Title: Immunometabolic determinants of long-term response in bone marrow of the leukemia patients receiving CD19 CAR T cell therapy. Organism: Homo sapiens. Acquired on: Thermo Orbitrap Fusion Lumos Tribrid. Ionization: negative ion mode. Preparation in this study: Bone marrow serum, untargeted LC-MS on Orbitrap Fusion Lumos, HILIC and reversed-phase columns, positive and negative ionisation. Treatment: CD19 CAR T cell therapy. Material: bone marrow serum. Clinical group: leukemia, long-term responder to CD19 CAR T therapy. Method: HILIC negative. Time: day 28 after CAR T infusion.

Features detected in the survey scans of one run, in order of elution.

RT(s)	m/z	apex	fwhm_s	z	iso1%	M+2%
247	235.044	1.0e5	20	-	-	-
247	328.040	8.6e4	10	-	-	-
247	285.207	7.8e4	73	-	-	-
247	104.010	7.7e4	57	-	-	-
247	382.980	7.2e4	7	-	-	-
248	110.025	9.8e5	18	-	-	-
248	298.156	3.0e5	93	-	-	-
248	192.023	7.9e4	33	-	-	-
248	290.010	7.1e4	12	-	-	-
248	325.065	1.0e6	17	-	-	-
248	111.020	9.1e5	19	-	-	-
248	215.002	2.8e5	46	-	-	-
248	280.622	2.5e5	71	-	-	-
248	363.141	8.0e4	19	-	-	-
249	243.069	3.1e5	17	-	-	-
249	140.035	2.9e5	17	-	-	-
249	174.041	8.3e4	19	-	-	-
249	139.015	7.1e4	33	-	-	-
250	250.098	6.2e5	14	-	-	-
250	112.015	4.1e5	65	-	-	-
250	555.239	1.2e5	15	-	-	-
250	101.024	1.1e6	22	-	-	-
250	373.106	6.6e5	11	1	15	-
250	239.060	3.8e5	102	-	-	-
250	405.322	1.8e5	16	-	-	-
250	372.110	1.7e5	13	-	-	-
250	157.013	1.4e5	20	-	-	-
250	495.118	1.4e5	13	-	-	-
250	215.129	1.2e5	42	-	-	-
250	349.089	1.1e5	10	-	-	-
250	153.031	1.0e5	21	-	-	-
250	377.291	9.9e4	17	-	-	-
250	538.249	9.0e4	18	-	-	-
250	738.397	7.6e4	8	-	-	-
250	142.944	7.2e4	107	-	-	-
251	236.105	1.3e6	145	1	15	-
251	412.022	3.1e5	18	1	24	-
251	417.079	1.6e5	15	-	-	-
251	179.035	1.4e5	26	-	-	-
251	203.973	1.3e5	21	-	-	-
251	474.965	1.2e5	70	-	-	-
251	569.254	1.0e5	9	-	-	-
251	200.056	6.9e5	19	1	10	-
251	487.132	5.1e5	12	1	24	-
251	305.099	3.9e5	19	-	-	-
251	82.030	2.8e5	19	-	-	-
251	213.113	1.6e5	25	-	-	-
251	326.069	1.3e5	14	-	-	-
251	114.056	7.7e4	29	-	-	-
252	220.147	3.5e5	147	-	-	-
252	122.025	1.7e5	20	-	-	-
252	181.067	8.6e4	18	-	-	-
253	119.035	5.1e5	337	-	-	-
253	246.081	3.6e5	19	-	-	-
253	282.039	1.4e5	17	-	-	-
253	321.064	9.6e4	9	-	-	-
253	485.203	9.4e4	28	-	-	-
253	94.030	8.7e4	24	-	-	-
253	275.076	8.7e4	21	-	-	-
254	401.083	4.9e5	11	1	20	-
254	360.998	3.8e5	19	-	-	-
254	537.246	3.0e5	18	-	-	-
254	448.137	1.5e5	14	-	-	-
254	199.007	1.2e5	61	-	-	-
254	200.002	9.3e4	24	-	-	-
254	124.972	8.1e4	79	-	-	-
254	189.004	7.9e4	31	-	-	-
254	192.116	7.6e4	23	-	-	-
254	102.010	2.1e5	13	-	-	-
254	328.079	1.8e5	16	-	-	-
254	93.009	1.5e5	19	-	-	-
254	112.999	1.3e5	20	-	-	-
254	164.056	9.3e4	18	-	-	-
255	333.094	4.6e5	20	1	16	-
255	152.035	3.4e5	21	-	-	-
255	140.986	1.0e5	31	-	-	-
255	208.986	9.2e4	20	-	-	-
255	452.279	7.2e4	7	-	-	-
255	88.004	1.3e5	71	-	-	-
256	112.055	4.4e5	24	-	-	-
257	290.945	2.0e5	16	-	-	-
257	102.020	1.6e5	56	-	-	-
257	135.044	1.6e5	21	-	-	-
257	84.009	1.4e5	16	-	-	-
258	357.055	5.6e5	20	1	13	-
258	149.028	2.1e5	35	-	-	-
258	136.037	1.7e5	14	-	-	-
258	155.046	9.4e4	24	-	-	-
258	137.038	1.0e5	19	-	-	-
258	327.218	7.1e4	16	-	-	-
259	381.117	2.8e5	15	-	-	-
259	287.003	1.5e5	115	-	-	-
259	247.083	8.1e4	19	-	-	-
260	134.816	8.0e4	15	-	-	-
261	257.078	2.5e5	30	-	-	-
261	309.048	8.6e4	19	-	-	-
261	174.013	7.7e4	19	-	-	-
261	93.029	1.9e5	18	-	-	-
261	136.039	1.2e5	21	-	-	-
261	283.052	1.0e5	12	-	-	-
262	308.074	1.7e5	17	-	-	-
262	305.013	6.4e5	18	1	9	-
262	160.937	1.4e5	7	-	-	-
262	274.949	9.7e4	24	-	-	-
263	630.365	7.9e5	21	-	-	-
263	277.086	6.8e5	34	1	11	-
263	217.034	6.3e5	25	-	-	-
263	303.991	5.2e5	19	1	20	-
263	220.009	2.5e5	20	-	-	-
263	253.108	2.1e5	30	-	-	-
263	192.990	1.7e5	20	-	-	-
263	656.381	1.7e5	19	-	-	-
263	654.365	1.4e5	22	-	-	-
263	133.016	1.1e5	20	-	-	-
263	632.371	7.4e4	6	-	-	-
264	284.089	6.7e5	21	1	14	-
264	658.396	3.0e5	22	1	38	-
264	261.025	2.0e5	26	-	-	-
264	181.037	8.2e4	11	-	-	-
264	228.000	7.4e4	25	-	-	-
265	245.029	1.4e6	18	1	9	-
265	223.964	1.4e5	22	-	-	-
265	332.992	1.3e5	15	-	-	-
265	364.012	1.2e5	16	-	-	-
265	429.215	1.2e5	14	-	-	-
265	362.087	8.3e4	15	-	-	-
265	311.185	7.6e4	44	-	-	-
266	309.026	2.0e5	18	-	-	-
266	261.003	9.3e4	17	-	-	-
266	234.956	5.2e5	16	-	-	-
266	631.368	2.3e5	22	-	-	-
266	173.005	8.5e4	9	-	-	-
267	135.041	3.5e5	15	-	-	-
267	340.105	1.4e5	12	-	-	-
267	135.247	7.5e4	14	-	-	-
267	223.047	3.7e5	19	-	-	-
267	171.008	2.3e5	12	-	-	-
267	135.020	1.1e5	5	-	-	-
267	225.962	7.4e4	17	-	-	-
268	205.070	2.0e5	37	-	-	-
268	137.031	9.2e4	18	-	-	-
269	283.166	1.2e5	25	-	-	-
270	251.129	2.4e5	34	-	-	-
270	127.051	1.0e5	26	-	-	-
270	136.040	9.4e4	16	-	-	-
273	481.281	1.1e5	51	-	-	-
273	355.028	7.5e4	11	-	-	-
273	158.947	7.3e4	13	-	-	-
273	253.093	4.8e5	16	1	11	-
273	277.183	1.9e5	88	-	-	-
273	315.629	1.8e5	37	-	-	-
273	193.072	9.4e4	13	-	-	-
273	196.048	7.9e4	14	-	-	-
275	288.929	1.0e5	12	-	-	-
275	232.059	8.0e4	29	-	-	-
276	87.010	4.8e5	43	-	-	-
276	591.320	1.0e5	54	-	-	-
278	256.094	1.2e5	12	-	-	-
278	116.933	1.7e5	37	-	-	-
278	403.174	8.6e4	19	-	-	-
278	285.888	7.2e4	32	-	-	-
279	315.127	4.9e5	35	-	-	-
279	161.046	2.2e5	62	-	-	-
279	263.950	1.2e5	38	-	-	-
279	147.066	9.3e4	29	-	-	-
279	146.966	7.5e4	40	-	-	-
280	255.968	7.7e5	25	1	10	-
280	197.007	7.6e5	18	1	8	-
280	265.056	4.2e5	30	-	-	-
280	233.032	3.2e5	27	-	-	-
280	89.013	9.9e4	39	-	-	-
281	134.895	4.8e5	33	-	-	-
281	152.072	1.5e5	21	-	-	-
281	144.967	8.5e4	24	-	-	-
282	582.342	9.5e5	23	1	38	7
282	209.045	8.0e5	19	-	-	-
282	88.012	4.9e5	39	-	-	-
282	606.342	2.0e5	23	-	-	-
282	608.358	1.9e5	23	1	36	-
282	234.024	1.9e5	25	-	-	-
282	171.986	1.4e5	23	-	-	-
282	295.182	8.1e4	90	-	-	-
282	87.011	4.1e5	40	-	-	-
282	169.012	4.0e5	21	-	-	-
282	195.087	1.3e5	15	-	-	-
283	194.906	1.9e5	3	-	-	-
283	128.035	8.2e4	33	-	-	-
283	210.049	9.1e4	15	-	-	-
284	610.373	3.5e5	25	-	-	-
284	240.036	1.2e5	47	-	-	-
284	149.945	9.6e4	39	-	-	-
284	761.583	8.7e4	24	-	-	-
284	313.239	7.9e4	39	-	-	-
285	197.082	7.4e4	33	-	-	-
285	237.041	8.3e4	26	-	-	-
286	607.346	1.0e5	20	-	-	-
287	165.077	5.3e5	19	-	-	-
287	160.936	3.6e5	42	-	-	-
287	611.377	1.2e5	23	-	-	-
287	284.083	7.8e4	35	-	-	-
